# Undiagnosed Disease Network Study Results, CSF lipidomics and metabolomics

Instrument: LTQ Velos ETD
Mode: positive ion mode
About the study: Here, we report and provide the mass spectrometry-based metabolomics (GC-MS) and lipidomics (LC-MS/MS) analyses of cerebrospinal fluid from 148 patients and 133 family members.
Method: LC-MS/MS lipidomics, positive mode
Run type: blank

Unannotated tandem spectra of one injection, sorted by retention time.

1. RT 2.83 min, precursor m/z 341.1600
strong (>30%): 341.1589 128.9538
medium (5-30%): 234.9183 209.0791 183.0635 181.0843
weak (<5%): 267.1208 253.1419 253.1056 211.0950 137.0580 123.0420

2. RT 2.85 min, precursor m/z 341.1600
strong (>30%): 323.1357 281.2281 253.2353 209.0691 181.0049
medium (5-30%): 324.2250 305.2054 297.0742 295.2773 283.1382 267.1803 263.2393 259.0314 251.2517 235.1305 227.2426 223.2228 211.0775 195.0824 193.1895 183.0714 137.0503 123.0893
weak (<5%): 313.2032 299.1928 277.2915 255.3158 241.1874 237.1853 221.2075 213.1218 207.1176 203.1212 197.0634 179.0859 111.1010

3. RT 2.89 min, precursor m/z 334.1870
strong (>30%): 334.1920 317.1044 171.0609 113.0645 101.0453 97.1069
medium (5-30%): 318.0421 316.1555 302.1932 299.1457 275.0170 274.0496 271.0062 257.2024 248.9272 243.2504 225.1210 215.2194 204.0940 183.1005 181.0527 169.0288 167.1281 157.0283 155.0694 153.1048 149.0816 141.0635 139.1277 124.8408 123.1240 115.0986 111.1388 109.0961 99.0593 81.1128

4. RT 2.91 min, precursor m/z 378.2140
strong (>30%): 296.9590 244.9466 156.8324 141.0907 128.9533 123.0806 113.0592 101.0605 99.0443 97.0646
medium (5-30%): 360.2002 251.7684 133.9406 128.1366

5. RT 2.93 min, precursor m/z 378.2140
strong (>30%): 361.1696 360.2608 343.1798 318.0979
medium (5-30%): 354.9958 337.1436 336.3846 334.1548 321.1151 320.2501 319.0419 315.1699 300.8491 297.1565 293.0420 292.1447 290.9706 285.2932 279.1470 248.1841 235.1875 209.1896 159.0262 157.1285 155.0730 141.0404 139.1737 123.1142 122.1238 113.1130 111.1270 109.1398 101.1371 99.1269 97.0829 81.0990

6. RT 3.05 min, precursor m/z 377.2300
strong (>30%): 359.1817
medium (5-30%): 360.2330 349.2083 345.2006 342.1775 341.3522 334.9456 333.2049 331.2449 319.2095 317.9396 317.0412 303.2751 293.1416 289.2051 277.1891 265.2685 249.1924 235.1454 208.9850 151.1273
weak (<5%): 315.0697 295.2423 291.2745 275.0505 261.0348 255.2979 227.1236 216.1093 206.9818 189.1187 169.0538 137.0798 113.0021 99.1283 95.0895

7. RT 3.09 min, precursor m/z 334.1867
strong (>30%): 317.1548 316.3842 171.1049 101.0537 97.0629
medium (5-30%): 306.2038 299.1954 292.1208 271.2961 267.1938 257.1230 243.0901 229.2152 204.2072 187.1060 183.1070 173.1433 169.1584 167.0924 157.1313 155.1115 149.1181 143.1479 141.1454 139.1672 131.0968 127.0951 125.1166 123.1194 115.0923 113.1166 111.0765 109.0922 99.1096
weak (<5%): 289.2349 277.0135

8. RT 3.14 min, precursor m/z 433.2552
strong (>30%): 416.2794 415.2265 321.0087
medium (5-30%): 407.0174 401.1984 397.3440 391.1318 389.1512 387.3159 377.0904 375.1659 373.3609 372.7598 371.3501 370.1826 359.2800 356.2473 348.9821 345.1396 335.0996 323.8800 322.9706 319.0204 313.1869 307.1767 303.0313 301.1664 293.1943 275.0845 270.9940 251.1179 243.0710 211.1818 197.1384 167.1884 123.1445

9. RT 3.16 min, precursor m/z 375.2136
strong (>30%): 358.1490 357.1270
medium (5-30%): 347.3360 339.1873 334.0584 333.1311 331.0638 329.1355 319.2312 317.1203 315.0703 313.2088 311.2898 301.0848 299.1781 287.0478 283.1390 271.1064 270.1506 269.0489 265.1378 255.1924 229.1230 227.1619 123.0963
weak (<5%): 340.2148 330.2291 320.2723 303.3543 291.1551 267.1226 251.2298 235.2080 231.1289 197.1878 127.0930

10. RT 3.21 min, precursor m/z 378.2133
strong (>30%): 361.2661 360.2248 343.2038 99.1048
medium (5-30%): 342.2870 337.1503 334.3305 327.1785 321.0477 320.1616 319.0380 318.0574 315.1120 305.9959 301.1834 299.1382 297.0406 295.9699 276.9837 248.2097 219.1722 207.1389 186.0029 170.0876 157.1144 155.1475 142.0240 141.1073 125.1536 123.1264 115.1154 111.0983 109.0814 101.0403 97.1113 85.0976

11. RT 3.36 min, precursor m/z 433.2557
strong (>30%): 416.2403 415.2053 373.1381 321.0119
medium (5-30%): 398.2022 397.2695 389.2773 388.4187 387.2457 385.3605 377.2217 375.0790 374.0946 371.2053 370.2902 359.2183 348.8704 347.2297 345.1840 343.1614 336.2891 334.8425 329.1313 322.7905 313.2235 305.0764 291.2749 289.0704 285.1537 275.2171 227.1448 225.1253 221.0222 211.0454 141.1674 99.0501

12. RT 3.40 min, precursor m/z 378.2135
strong (>30%): 360.2001 360.1104 316.1997 299.9662 220.0226 203.9949 142.0995 131.0705 129.9572 123.0805 115.0758 101.0596 99.0440 97.0648
medium (5-30%): 198.8466

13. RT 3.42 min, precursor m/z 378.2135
strong (>30%): 361.1916 360.2633 99.0607
medium (5-30%): 368.7979 343.1638 342.0359 337.0809 336.1815 335.0808 334.2805 322.1912 320.1360 319.1106 317.9456 315.9726 314.9881 304.2448 301.3244 292.9641 290.2216 248.1693 227.1991 191.2148 171.2028 169.0339 156.9396 143.1765 141.1691 139.1846 109.1495 101.1405 97.1011
weak (<5%): 295.1671 289.2587 193.1495 138.1369

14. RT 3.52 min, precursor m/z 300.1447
strong (>30%): 283.1805 282.1202
medium (5-30%): 265.1985 255.1915 242.1100 241.0240 239.9711 209.0904 200.0234 123.1093
weak (<5%): 268.1656 253.9137 214.9434 183.2123 168.0984 165.0916

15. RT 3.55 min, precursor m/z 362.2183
strong (>30%): 345.2076 344.2545
medium (5-30%): 327.1556 317.2305 303.1443 302.2359 299.1569 285.1721 232.1693 157.1610 141.0973 123.1401 113.1431 111.0812 101.0532 99.0898 97.0997
weak (<5%): 320.3410 319.1595 318.2476 309.2053 305.2212 295.2540 287.0242 281.0516 274.2893 261.0547 215.1212 169.1467 160.1448 153.0962 151.1884 139.1064 137.1213 125.1056 115.1012

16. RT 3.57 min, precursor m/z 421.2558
strong (>30%): 403.1725 361.0924
medium (5-30%): 404.2339 386.1981 385.4219 379.2280 377.0644 365.3011 363.1999 362.0091 359.3421 347.2379 333.2796 321.1324 319.1727 307.2115 293.1852 281.2531 123.1176 99.0841
weak (<5%): 391.1525 375.2816 358.2523 337.0771 334.0721 323.0938 291.1658 277.2356 273.1768 271.1918 267.1725 263.2006 239.1506 234.9958 233.1140 212.9916

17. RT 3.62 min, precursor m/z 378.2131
strong (>30%): 361.1572 360.2764 343.2254 318.1547 99.0667
medium (5-30%): 355.2808 337.2368 334.0957 332.3706 320.1038 319.0623 317.0808 315.3237 304.1848 293.1396 289.0848 287.0539 280.1155 262.1142 248.1864 247.2946 235.1386 229.9442 227.1649 220.1170 183.0537 165.0791 163.1690 157.1620 155.0803 142.1237 125.1347 123.0157 115.0704 113.1351 111.1135

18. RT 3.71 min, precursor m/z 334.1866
strong (>30%): 317.1523 171.1360 101.1385
medium (5-30%): 316.2294 299.2181 298.3725 288.2408 274.2169 271.2014 267.2393 257.1820 243.1070 215.1523 204.2113 187.1540 169.1025 167.0189 157.0805 155.1659 149.1617 141.1319 131.1730 125.0914 123.1292 113.1372 109.1223 99.1058 97.0438
weak (<5%): 289.1903 275.1309 259.1422 230.9098 227.2082 225.2487 139.1704 95.1303

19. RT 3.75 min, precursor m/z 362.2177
strong (>30%): 345.1660
medium (5-30%): 362.2169 344.2971 327.2101 285.2403 157.1042 123.1316 99.0200 97.1290
weak (<5%): 342.9563 317.2029 315.2781 303.1535 299.1801 295.1718 277.0502 272.2206 249.2283 232.0532 215.1642 191.1466 181.1341 171.2094 167.1410 159.0283 143.1294 141.1316 139.1539 137.1819 125.0223 113.0594 111.0383 108.9880 107.0371 101.0998 95.1075

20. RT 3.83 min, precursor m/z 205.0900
strong (>30%): 187.2366 177.1781 163.1658 149.1503
medium (5-30%): 175.1488 159.1487 147.0990 145.1622 134.8738 123.0436 111.0961
weak (<5%): 201.0289 188.1165 164.1491 119.1325

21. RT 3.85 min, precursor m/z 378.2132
strong (>30%): 360.2186 360.1178 128.8784 123.0806 115.0752 111.0797 109.0245 99.0438 97.0642

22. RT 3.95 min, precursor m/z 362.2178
strong (>30%): 345.1836
medium (5-30%): 344.4097 327.1965 303.1184 302.1253 299.2568 285.1161 191.2124 181.1296 157.1506 112.9844 99.0777 97.0820
weak (<5%): 331.1957 325.9783 320.3555 319.1150 318.2231 317.1880 300.9522 277.2436 247.0772 243.2598 232.1957 229.1414 215.1187 171.1622 169.2010 141.0561 137.1193 125.1659 123.0860 115.0486 109.1449 101.1321 95.0013

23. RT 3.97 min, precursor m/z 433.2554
strong (>30%): 416.2094 415.2116 373.2827
medium (5-30%): 425.3037 405.4571 398.4284 397.3288 392.1816 391.2103 389.0639 388.1880 387.1716 375.1716 355.1494 348.0053 345.2043 335.2044 329.0801 322.9821 320.9588 319.2323 313.1479 307.3045 303.2262 289.0548 275.0022 273.1171 271.1745 263.0409 237.2449 220.9825 213.1597 179.1838 123.0569
weak (<5%): 315.1756 141.0869

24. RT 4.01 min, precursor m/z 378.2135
strong (>30%): 360.2471 360.1162 355.1251 330.7753 277.9575 226.1739 223.2509 193.9202 141.0915 137.0972 123.0800 116.1137 113.0592 111.0810 99.0439 97.0649 95.0863

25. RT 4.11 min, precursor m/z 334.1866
strong (>30%): 317.1723 316.2003 171.0541 113.1548 101.0535 97.1342
medium (5-30%): 299.2070 274.2366 271.2544 267.1252 257.1749 241.1742 225.1444 204.1423 187.0942 173.1867 169.0909 167.1420 157.1649 155.1913 153.1510 149.1052 141.1340 131.0243 127.0331 125.1053 123.1056 115.1248 111.1002 109.0179
weak (<5%): 247.1536 229.1553 189.0080 183.0735 143.0987 95.1317

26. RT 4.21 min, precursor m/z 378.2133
strong (>30%): 360.2775 360.2275 360.1152 338.9068 238.0688 229.1279 194.9344 161.9497 158.9870 148.0206 141.0918 123.0803 115.0754 101.0598 99.0441 97.0644

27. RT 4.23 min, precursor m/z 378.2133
strong (>30%): 361.2455 360.3908 318.3096 115.1355 99.1053
medium (5-30%): 359.6819 350.7951 346.2445 343.1763 342.2185 337.1360 334.0162 332.3178 315.1730 311.3364 296.9849 290.2946 277.0404 256.9900 248.1020 246.2815 227.1242 220.1223 219.1703 205.1552 171.1150 159.1807 157.1097 155.0947 141.0603 139.1144 137.1684 125.0386 111.1238 101.0822 95.0099

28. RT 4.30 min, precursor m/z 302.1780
strong (>30%): 302.1790 158.0551
medium (5-30%): 285.0844

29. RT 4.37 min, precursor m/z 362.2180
strong (>30%): 345.1663 344.1651
medium (5-30%): 327.3094 303.1731 302.2384 285.1600 232.1841 157.1783 153.1317 123.1561 113.0946 111.1475 101.0751 99.0927 95.0662
weak (<5%): 346.0057 326.2985 317.2215 304.9947 304.2375 301.0855 298.7807 295.1542 273.7213 263.1127 257.2271 230.8466 215.2111 199.1752 191.1199 171.1483 169.0752 163.2039 139.1671 131.0798 109.1233

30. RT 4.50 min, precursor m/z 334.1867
strong (>30%): 317.1082 171.0644 169.1518 115.0625 113.0391 101.0763 97.0785
medium (5-30%): 316.2085 299.0599 298.3113 277.1775 275.1183 274.1223 271.1497 267.2281 260.1690 257.1787 229.1671 225.2084 204.1213 189.0965 183.1491 167.0997 157.0315 153.0905 149.0478 141.0928 139.1359 131.0541 127.1301 125.0832 123.1232 111.1305 109.1189 99.0106
weak (<5%): 93.1250

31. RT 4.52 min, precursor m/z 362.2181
strong (>30%): 345.1457
medium (5-30%): 344.0920 327.1101 302.3186 157.0346 113.0533 99.1143 97.1178
weak (<5%): 331.3449 326.0948 318.9981 317.1396 313.0990 311.1922 305.1680 303.1307 299.1543 287.2137 285.1009 276.9975 263.3114 232.0999 215.0385 211.1652 153.0591 131.1133 115.0901 111.1158 101.0548 95.0715 93.0580

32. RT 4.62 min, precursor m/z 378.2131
strong (>30%): 361.1867 360.1248 343.2038 318.1481 157.1371 99.1071
medium (5-30%): 350.6679 337.1416 336.2849 334.0805 331.9263 324.3177 321.2628 320.1920 296.8876 293.0429 290.3425 285.1699 277.9843 273.2853 251.1328 248.1258 217.1544 169.1875 155.0665 142.0518 141.1214 137.1695 131.1371 123.1381 115.0643 113.0686 111.0770 101.1172 97.0975 83.1005

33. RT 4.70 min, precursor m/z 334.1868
strong (>30%): 317.1647 316.1818 171.0302 101.0455 97.1039
medium (5-30%): 315.1140 299.1358 274.3187 271.1432 267.2091 257.2341 241.2369 204.1505 187.1529 183.0758 169.0765 167.1429 157.1648 155.1928 153.1423 149.0881 141.0902 139.1056 137.1567 131.1021 127.1386 125.1474 123.1184 115.0829 113.1013 111.1091 109.0695 99.1037 95.0491
weak (<5%): 185.0909 173.1391

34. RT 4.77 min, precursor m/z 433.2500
strong (>30%): 416.2965 415.2162 375.1313 345.1724 323.0191 321.0341
medium (5-30%): 425.0857 398.3305 397.3107 392.2248 391.2776 389.2848 387.4281 383.8018 373.1834 369.3978 359.2071 350.9911 335.1976 333.1245 329.3669 315.2501 313.2171 307.2101 300.9938 289.2625 285.0981 275.2073 271.2058 263.0476 257.1065 254.9449 227.1131 211.0391 195.1374 141.1443

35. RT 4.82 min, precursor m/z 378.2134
strong (>30%): 361.1968 360.2087
medium (5-30%): 363.0840 355.1212 346.2430 343.2646 342.3386 337.1379 333.4138 332.2569 320.3854 318.8544 318.1410 293.1791 291.3621 266.1029 248.1574 227.0637 181.2112 171.1944 167.0981 159.0875 157.0753 141.0106 137.1128 123.1066 121.0912 115.0456 113.0794 111.0825 91.0767
weak (<5%): 335.1447 334.0235 253.1491 155.0908 129.1475

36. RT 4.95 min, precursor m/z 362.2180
strong (>30%): 345.1577
medium (5-30%): 344.1630 327.1485 326.2517 303.0464 302.2064 299.2346 285.0592 215.1674 157.1559 123.0584 115.1003 113.0668 111.1297 101.0981 99.0638
weak (<5%): 343.2171 320.1161 318.1285 317.1625 305.1395 304.1477 288.2303 283.3281 275.1721 271.2073 232.1015 209.1904 189.2139 181.1375 171.1251 141.1586 137.1150 127.0718 95.0855 93.1281

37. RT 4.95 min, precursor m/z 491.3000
strong (>30%): 435.1258 371.1635
medium (5-30%): 357.1434 327.0138 259.1450 236.0851 195.9772 177.0975 164.9207 160.1073 142.9480 130.0149 123.0806 102.1205 90.0634

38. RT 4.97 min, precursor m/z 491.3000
strong (>30%): 474.2152 473.3300 431.1269
medium (5-30%): 472.5582 456.2919 455.2948 449.0902 447.8680 446.8028 445.2636 435.1703 434.2448 433.2729 432.1525 429.3810 417.2435 415.1147 407.0536 405.0869 403.2864 393.2676 387.3207 371.1528 361.2888 359.1383 333.1926 318.9570 317.0328 291.1628 269.1255 213.0794 123.1441
weak (<5%): 483.0280 459.4803 391.2416 335.2272

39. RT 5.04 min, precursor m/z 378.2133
strong (>30%): 361.1202 360.1873 337.0909 318.1118 248.0966 141.1739 113.1119 111.0473 99.0358
medium (5-30%): 369.7489 343.1515 342.1980 340.7325 334.2647 332.1691 325.2614 320.0288 315.1064 308.8468 301.1575 241.2207 192.0921 191.1871 179.1631 171.0700 164.1051 157.1298 155.1756 139.1222 123.0726 115.0788 109.1095 101.1070 97.1092 95.0509 85.0910

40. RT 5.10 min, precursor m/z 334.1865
strong (>30%): 334.1876 317.1485 316.3245 169.0587 113.0450 101.0404 97.0552
medium (5-30%): 299.2122 277.1542 275.1320 274.1829 271.1736 257.1727 204.1002 195.0684 187.1561 183.2189 171.0309 167.1750 157.1084 155.1288 149.0300 141.1042 139.1789 131.0814 125.1470 123.0550 114.9988 108.9969 99.1352
weak (<5%): 315.2533 293.9694 289.1684 243.2238 153.1493 129.0594
